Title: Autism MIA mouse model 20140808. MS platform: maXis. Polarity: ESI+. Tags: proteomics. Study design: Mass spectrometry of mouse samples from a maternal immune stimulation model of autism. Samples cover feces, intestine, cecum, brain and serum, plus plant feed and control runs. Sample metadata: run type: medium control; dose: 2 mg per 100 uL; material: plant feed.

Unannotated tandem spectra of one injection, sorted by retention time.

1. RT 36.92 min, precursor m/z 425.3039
133.054 40
149.045 50
150.049 65
167.055 40
188.109 36
222.909 54
240.915 100
240.947 42
244.896 45
257.249 54
278.924 51
302.176 44
308.914 31
309.914 48
310.899 39
311.906 44
334.276 48
338.877 36
342.858 35
357.134 38
357.168 45
360.842 52
371.162 55
378.861 39
379.856 51
382.334 33
385.182 26
385.279 82
389.186 38
403.343 42
408.332 43
415.298 45
422.283 40
423.199 32
423.252 44
425.302 37

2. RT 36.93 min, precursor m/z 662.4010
101.985 23
118.114 26
169.077 27
198.971 32
221.128 23
228.127 27
267.832 29
271.146 24
282.195 24
315.885 26
336.195 31
350.900 32
363.139 24
380.236 25
396.205 27
401.261 23
402.277 35
417.254 23
417.356 23
443.791 27
455.299 36
491.293 27
506.822 23
530.350 24
531.381 24
538.775 29
549.318 40
591.765 29
595.142 34
611.729 32
636.428 35
646.614 28
653.592 24
659.079 26
660.464 24
662.398 100

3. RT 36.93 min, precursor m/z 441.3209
94.069 53
107.087 44
108.977 43
121.065 44
133.084 50
177.118 42
178.085 35
183.086 31
210.124 32
218.933 34
238.873 45
267.262 43
271.165 40
294.201 32
300.888 32
302.892 34
315.178 52
317.105 31
317.183 46
323.280 36
363.154 31
371.159 100
371.205 34
372.166 62
373.167 74
375.184 29
378.841 33
381.226 38
399.184 45
403.227 39
406.489 38
423.419 42
437.299 36
439.134 46
439.269 37
439.340 32

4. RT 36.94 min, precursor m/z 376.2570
125.099 50
159.161 13
184.080 43
205.109 31
215.144 44
242.762 9
255.230 38
269.249 32
290.895 38
291.074 37
306.022 34
314.197 37
341.302 32
344.318 12
354.118 26
358.285 28
374.202 22
374.241 27
374.302 27
376.253 100

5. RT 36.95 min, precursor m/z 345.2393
137.855 47
140.959 61
163.077 45
186.129 55
202.120 46
230.923 50
250.018 65
272.136 72
279.193 36
280.041 36
280.107 68
287.104 69
290.088 26
300.888 14
309.207 73
315.185 30
327.230 34
328.277 16
329.237 43
343.149 31
343.225 50
345.237 100

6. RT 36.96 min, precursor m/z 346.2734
145.031 35
161.129 50
172.978 32
195.138 25
200.923 40
202.118 40
244.128 23
276.964 20
282.874 39
321.099 18
329.247 25
341.246 22
344.152 25
344.269 32
346.272 100

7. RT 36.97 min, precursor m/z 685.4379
103.073 17
147.103 19
175.098 18
199.086 16
217.168 23
219.124 18
259.163 16
260.134 20
272.733 28
286.929 16
301.209 26
306.875 22
319.191 23
346.284 18
357.154 20
359.023 17
372.160 17
375.261 16
385.182 17
422.291 19
428.954 24
469.278 20
481.223 18
533.313 17
567.375 20
573.694 28
586.710 22
595.851 24
597.819 17
616.392 18
645.585 32
679.455 22
683.083 20
683.436 100
683.910 20
685.434 72

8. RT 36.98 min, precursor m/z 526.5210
66.089 19
95.086 20
102.092 26
152.053 20
169.193 17
184.080 20
224.110 17
226.960 21
236.934 15
255.234 20
270.279 46
272.723 20
282.887 24
283.265 58
284.264 17
303.231 14
327.143 15
342.169 17
346.280 19
353.206 15
369.301 16
369.909 14
371.169 19
390.843 15
390.988 18
437.536 19
449.322 19
462.816 26
483.407 22
497.276 23
504.902 26
523.343 18
524.230 22
524.335 18
524.494 20
526.518 100

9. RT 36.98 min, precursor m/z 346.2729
129.988 23
188.830 9
190.040 31
194.952 14
218.086 21
278.080 17
282.873 15
290.142 6
307.271 26
331.094 19
346.271 100

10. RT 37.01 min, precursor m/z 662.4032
145.952 49
158.086 85
230.147 64
253.033 53
257.833 69
305.866 75
336.220 84
339.206 73
341.941 68
362.987 92
366.227 71
367.713 77
369.346 49
383.271 63
385.214 51
392.866 57
397.286 69
399.231 77
410.782 51
422.258 65
422.773 73
446.043 48
465.562 72
482.790 100
506.293 48
508.327 56
524.772 60
549.300 52
565.093 65
580.329 53
593.348 51
596.744 48
616.233 53
620.412 51
659.426 56
660.622 55

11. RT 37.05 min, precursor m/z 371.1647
109.049 11
134.914 10
137.878 16
160.118 19
187.126 13
189.161 16
228.127 12
233.226 14
238.148 14
241.197 15
242.843 14
256.911 19
257.227 14
261.230 10
264.849 9
268.976 12
273.259 9
287.270 11
324.329 12
332.101 9
334.272 10
351.791 10
360.733 16
366.151 9
367.446 7
368.259 8
368.421 47
369.229 11
369.269 11
369.443 16
371.164 100

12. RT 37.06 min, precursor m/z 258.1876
60.061 13
107.048 17
113.877 17
146.099 16
149.137 22
151.181 12
158.099 19
171.105 13
174.092 35
182.099 57
186.129 9
187.100 24
187.139 20
187.175 25
203.075 23
215.130 28
218.072 25
218.157 20
219.897 11
228.134 46
229.143 33
236.977 5
238.111 12
241.116 25
242.153 34
243.153 18
246.114 18
255.234 16
256.298 47
258.187 100

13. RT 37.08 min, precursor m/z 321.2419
107.085 21
109.101 18
111.082 25
147.113 23
149.022 35
163.150 38
165.077 29
173.073 8
173.104 23
179.175 16
188.111 29
188.956 19
189.109 16
198.145 34
200.160 34
210.107 4
212.159 17
217.143 43
218.121 17
233.099 21
245.230 34
279.276 6
304.199 26
306.290 21
319.224 90
321.239 100

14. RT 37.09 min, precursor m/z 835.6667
117.096 52
126.977 39
146.981 49
184.069 43
187.134 44
226.948 44
243.159 60
283.024 39
286.996 47
311.183 45
313.288 54
346.239 85
366.303 41
375.244 43
390.859 52
419.263 46
448.167 40
458.892 45
476.362 40
491.328 60
506.388 46
524.859 41
573.422 45
587.414 39
588.764 50
654.631 46
703.444 63
758.652 49
776.584 49
821.068 39
821.421 39
831.937 49
832.687 64
833.160 39
833.573 63
835.677 100

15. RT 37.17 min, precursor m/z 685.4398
131.070 17
133.086 19
141.049 20
159.126 22
176.991 20
177.113 23
199.095 16
239.144 18
260.150 19
287.175 31
307.262 18
317.215 17
352.220 21
357.149 19
359.031 22
359.148 22
365.219 18
369.351 16
371.158 30
375.242 34
381.234 19
385.225 17
421.980 20
445.250 18
448.281 19
496.669 27
518.340 20
523.793 19
536.294 23
563.865 17
572.142 19
642.402 26
668.447 17
669.558 22
683.424 100
685.439 100

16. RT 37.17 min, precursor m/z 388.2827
168.062 29
184.083 30
201.109 25
228.828 22
231.041 29
232.131 40
278.904 17
313.137 25
321.138 25
322.873 29
326.298 23
340.270 17
346.221 21
363.026 27
385.244 16
386.248 27
386.290 21
386.371 15
388.282 100

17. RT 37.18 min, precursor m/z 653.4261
218.939 16
223.147 20
234.172 16
235.028 16
254.158 19
282.917 23
290.166 26
293.196 17
339.097 17
357.266 18
407.311 20
428.254 24
435.961 21
468.408 19
483.337 21
504.309 15
515.130 22
524.025 16
542.669 19
557.428 18
558.936 17
560.786 17
562.039 20
567.276 15
589.397 17
593.411 15
606.105 17
608.148 15
617.365 17
627.308 16
631.625 16
649.449 18
650.438 31
651.387 21
651.422 33
653.424 100

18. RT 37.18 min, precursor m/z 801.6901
141.894 22
159.138 21
177.110 20
184.074 100
193.126 20
247.048 19
249.172 19
265.273 19
268.268 19
286.986 23
298.079 22
302.702 24
303.190 21
331.199 36
357.157 18
376.893 21
402.836 18
433.747 26
437.179 20
460.291 26
475.290 25
505.350 20
562.492 23
581.380 18
596.036 26
615.878 18
624.403 19
628.448 20
663.478 19
675.495 18
739.897 23
756.539 18
797.547 21
799.520 32
799.562 32
799.656 26

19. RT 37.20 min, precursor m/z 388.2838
129.991 30
134.015 22
138.851 8
149.019 21
209.180 13
239.224 16
246.961 18
249.022 19
250.247 17
252.173 17
280.917 18
295.304 10
321.182 14
322.173 17
323.198 14
324.798 22
346.191 19
347.206 26
355.051 27
364.342 6
369.248 14
376.186 17
385.271 12
385.974 7
386.191 28
386.232 27
386.291 21
386.385 18
388.282 100

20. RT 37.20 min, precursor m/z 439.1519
113.942 27
122.109 27
135.113 46
155.107 33
202.129 20
216.137 33
226.948 37
238.886 32
257.255 36
260.886 35
272.100 25
303.883 35
307.179 36
323.863 39
335.258 21
355.835 36
368.874 24
371.160 82
372.155 64
372.180 54
373.172 26
374.156 21
375.243 100
375.292 56
377.233 21
382.057 18
391.850 14
394.149 22
422.826 26
437.246 58
437.332 27
437.374 26

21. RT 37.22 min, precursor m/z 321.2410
133.105 30
167.099 39
179.087 43
184.893 29
188.109 26
189.115 33
190.117 41
194.117 39
198.016 20
218.122 65
219.124 38
235.167 34
235.782 11
279.229 37
303.190 32
317.875 35
319.226 100

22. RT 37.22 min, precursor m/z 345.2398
97.061 22
147.118 31
194.921 3
213.043 29
214.160 26
227.128 12
257.192 20
283.259 22
303.232 24
315.083 16
327.143 24
343.215 9
343.252 8
343.713 13
345.236 100

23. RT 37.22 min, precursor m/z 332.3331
123.014 32
153.999 25
185.012 37
188.109 29
240.268 29
241.274 23
252.970 43
253.198 55
265.963 28
275.196 31
283.185 29
289.150 30
289.225 49
293.196 47
297.698 23
301.212 26
311.197 27
319.831 29
327.924 41
330.226 36
330.252 15
332.335 100

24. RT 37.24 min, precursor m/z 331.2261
91.049 12
157.018 7
161.958 9
173.012 13
179.071 17
197.024 11
218.945 12
239.104 8
241.265 12
247.023 11
278.236 13
282.081 11
293.179 9
300.164 7
315.153 19
320.052 10
328.962 12
329.170 10
329.209 10
329.276 13
331.223 100

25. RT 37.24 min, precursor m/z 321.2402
189.073 25
225.031 18
250.146 21
257.297 4
272.044 28
276.223 32
291.865 24
298.883 11
318.659 37
319.224 71
321.237 100

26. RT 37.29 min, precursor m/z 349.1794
126.992 22
156.077 34
172.119 31
179.231 9
184.920 41
187.088 28
189.109 29
202.122 42
208.116 22
233.956 22
249.138 25
255.217 22
265.169 22
293.127 43
294.061 30
300.881 26
304.271 22
304.886 25
308.173 27
345.314 15
347.172 12
347.232 20
347.275 35
349.176 100

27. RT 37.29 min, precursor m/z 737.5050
186.131 22
213.110 18
246.152 23
257.134 18
263.840 23
266.177 20
293.199 22
301.315 16
308.683 26
321.170 16
333.207 19
345.895 29
349.171 20
356.720 30
376.348 20
389.160 25
392.988 27
401.236 19
413.395 18
418.392 23
423.239 23
499.958 23
510.482 18
539.402 16
547.335 20
553.784 19
568.441 17
591.436 19
600.350 19
612.393 18
644.819 24
722.733 19
734.459 26
735.386 17
735.541 20
737.501 100

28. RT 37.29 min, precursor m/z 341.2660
225.079 51
241.237 39
259.214 36
303.141 27
310.920 31
324.124 33
326.179 41
339.133 39
339.170 29
339.235 43
339.349 36
341.262 100

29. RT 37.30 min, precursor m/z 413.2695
122.946 25
123.118 39
143.014 37
163.148 30
199.095 28
224.206 10
237.109 15
248.896 30
282.877 48
299.354 20
300.879 36
300.912 24
339.225 33
345.229 16
346.235 22
357.153 21
361.836 16
369.875 19
370.866 21
371.164 100
372.164 33
373.176 46
394.263 38
396.256 33
398.321 11
409.932 13
411.109 31
411.210 32
411.295 22
411.357 30
413.266 79

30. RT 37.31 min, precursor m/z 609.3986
111.044 26
174.016 25
207.056 30
222.903 27
239.051 18
273.163 20
283.241 27
283.269 26
284.260 22
285.253 25
359.136 23
372.235 31
400.257 20
416.758 22
422.274 19
432.855 22
439.143 20
453.213 20
465.326 20
466.868 16
474.042 27
482.428 22
501.574 25
519.667 22
538.239 17
567.450 19
573.331 30
593.299 21
603.365 26
606.387 19
606.420 26
606.878 35
607.553 21
609.393 100

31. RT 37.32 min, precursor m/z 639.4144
146.120 58
203.086 40
234.223 54
241.023 38
254.995 46
283.264 72
284.257 38
304.139 38
305.744 43
315.206 61
321.191 39
349.176 86
350.180 100
367.362 44
368.232 66
390.846 40
426.387 47
468.222 41
469.217 43
482.790 49
482.825 40
498.980 57
525.209 39
579.330 72
579.721 42
586.387 43
597.473 42
622.440 43
636.587 37
636.878 37
636.919 56
637.601 60
637.642 40

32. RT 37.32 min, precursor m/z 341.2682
119.088 31
133.927 40
244.158 26
255.990 24
268.196 25
276.936 39
322.158 36
323.190 23
328.154 31
338.101 23
339.195 20
339.253 100

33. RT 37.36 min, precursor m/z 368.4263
55.965 38
104.071 37
107.083 35
109.101 38
129.054 37
157.080 41
170.843 38
172.114 44
191.149 16
192.817 18
197.980 30
201.163 29
213.017 47
229.126 40
235.171 38
243.218 32
255.205 31
257.201 35
279.239 24
284.304 32
301.209 34
301.761 44
325.336 35
326.194 44
352.190 38
365.269 29
366.144 27
366.209 33
366.730 14
368.428 100

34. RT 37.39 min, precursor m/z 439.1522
119.084 21
133.102 22
151.118 24
166.090 20
175.106 22
177.181 17
179.108 26
193.162 26
203.183 18
213.168 25
216.187 20
235.205 20
256.219 21
287.229 22
291.234 19
305.174 22
315.213 25
321.174 21
326.090 20
339.280 27
365.196 20
371.160 100
371.215 20
372.158 15
373.945 25
374.129 21
375.253 16
385.314 21
389.177 16
422.802 16
423.370 33
424.837 17
437.183 15
437.231 52
437.285 15
439.149 48

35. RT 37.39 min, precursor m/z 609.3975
131.987 13
133.084 12
139.034 11
158.958 9
173.120 11
175.135 13
186.120 12
228.127 9
236.925 8
274.727 13
283.265 10
313.714 14
318.655 8
331.166 15
336.954 8
355.063 12
402.820 13
429.288 10
437.698 12
497.369 10
498.860 14
509.961 14
528.112 9
542.261 10
589.416 8
592.530 9
593.145 9
603.331 8
606.410 10
607.406 10
607.448 10
607.570 14
609.401 100

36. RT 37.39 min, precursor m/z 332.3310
129.987 27
156.087 31
165.893 29
170.986 32
197.977 22
202.123 16
224.125 32
240.269 32
241.289 36
265.970 36
291.159 5
308.089 41
330.183 29
330.309 34
332.326 100

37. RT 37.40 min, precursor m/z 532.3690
102.992 76
136.069 65
151.032 78
172.124 51
275.199 65
281.183 54
291.224 49
303.221 54
321.170 56
351.906 51
361.848 63
365.223 65
372.185 49
377.263 49
382.668 62
387.335 71
399.168 67
407.247 60
436.850 60
437.287 56
451.229 59
467.272 83
473.177 78
473.300 67
474.185 54
474.289 46
492.206 54
510.338 81
517.503 46
529.288 54
529.373 81
529.413 78
529.489 73
530.366 100
530.455 84
530.813 51

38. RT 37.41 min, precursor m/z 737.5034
135.094 23
144.074 28
161.114 18
189.147 24
191.125 19
202.118 21
207.145 24
265.023 24
277.209 18
281.854 20
282.168 26
284.978 22
302.705 20
310.303 18
323.209 30
333.959 25
337.228 21
349.169 21
378.284 21
391.901 22
401.249 25
407.291 21
454.319 37
455.333 19
460.290 20
484.978 21
519.332 19
559.289 19
559.345 25
579.310 20
619.833 19
646.482 22
654.426 22
660.392 19
714.470 26
737.506 100

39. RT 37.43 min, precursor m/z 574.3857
87.991 44
137.132 52
203.178 56
237.213 45
262.894 37
277.080 48
298.313 39
300.205 38
326.848 37
327.194 45
355.857 57
363.894 44
371.157 66
372.165 52
373.141 55
391.366 59
399.331 52
437.216 46
440.161 55
461.315 55
482.800 48
508.144 44
515.313 82
526.834 84
527.401 41
528.794 46
554.501 40
570.573 40
570.730 54
571.043 48
571.357 41
571.395 62
571.514 39
572.253 100
572.336 56
572.375 43

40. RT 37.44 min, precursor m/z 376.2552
120.089 42
141.082 41
172.069 8
190.087 47
201.022 49
240.916 27
275.975 30
277.176 34
288.028 47
306.165 39
308.907 28
312.131 30
318.233 31
327.672 27
329.244 26
333.091 38
335.226 49
364.273 33
374.164 30
374.214 40
374.241 32
376.252 100
